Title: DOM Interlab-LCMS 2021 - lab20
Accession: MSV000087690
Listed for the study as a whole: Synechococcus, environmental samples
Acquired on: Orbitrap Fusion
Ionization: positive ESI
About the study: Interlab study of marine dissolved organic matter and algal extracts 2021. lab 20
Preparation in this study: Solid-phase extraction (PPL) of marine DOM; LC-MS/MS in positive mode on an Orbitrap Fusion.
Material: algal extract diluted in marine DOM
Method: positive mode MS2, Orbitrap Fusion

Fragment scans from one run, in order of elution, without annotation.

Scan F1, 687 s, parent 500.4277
# mass/charge	rel_int
163.962	86
251.971	75
373.309	74
377.981	73
397.878	100
415.353	72
433.363	96
466.007	76
480.462	78
500.426	92

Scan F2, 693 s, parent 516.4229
# mass/charge	rel_int
123.116	77
181.120	78
313.089	75
320.801	81
330.140	84
331.363	75
389.340	86
412.806	83
417.329	100
451.030	86

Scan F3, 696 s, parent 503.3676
# mass/charge	rel_int
215.949	1
300.180	1
399.391	1
404.319	1
411.865	1
436.345	1
469.400	1
482.884	1
486.346	1
503.367	100

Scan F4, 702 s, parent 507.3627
# mass/charge	rel_int
143.897	1
286.242	1
346.778	1
371.159	3
391.076	1
393.712	1
447.340	1
461.358	1
486.395	1
507.361	100

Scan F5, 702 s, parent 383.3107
# mass/charge	rel_int
128.147	1
155.959	1
159.855	1
187.136	2
194.155	2
230.977	2
254.991	2
324.001	2
324.262	2
383.310	100

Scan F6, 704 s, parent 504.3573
# mass/charge	rel_int
235.049	7
257.172	6
291.112	28
295.261	8
347.174	100
375.168	5
403.236	57
459.298	62
463.168	5
504.361	62

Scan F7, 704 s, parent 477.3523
# mass/charge	rel_int
235.049	1
250.174	1
291.112	4
292.115	5
347.174	11
348.177	21
403.237	3
404.240	16
460.302	14
477.351	100

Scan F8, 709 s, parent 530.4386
# mass/charge	rel_int
148.021	35
148.027	55
148.034	100
148.040	62
148.046	50
148.052	43
213.151	25
321.276	26
423.097	28
467.350	26

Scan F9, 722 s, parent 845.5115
# mass/charge	rel_int
313.271	2
335.215	4
427.189	3
497.304	23
553.293	5
683.427	11
695.428	11
791.522	4
809.533	63
845.509	100

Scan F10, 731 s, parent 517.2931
# mass/charge	rel_int
148.035	2
148.042	1
148.049	1
175.973	3
193.984	1
216.999	2
244.035	14
285.061	1
312.098	1
517.292	100

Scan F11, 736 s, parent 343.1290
# mass/charge	rel_int
144.145	13
218.162	12
273.985	22
302.075	24
309.093	25
315.298	23
325.133	25
343.127	100

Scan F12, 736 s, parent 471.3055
# mass/charge	rel_int
148.017	5
148.023	7
148.029	8
148.035	16
148.042	10
148.048	8
148.054	5
245.230	5
261.906	4
471.303	100
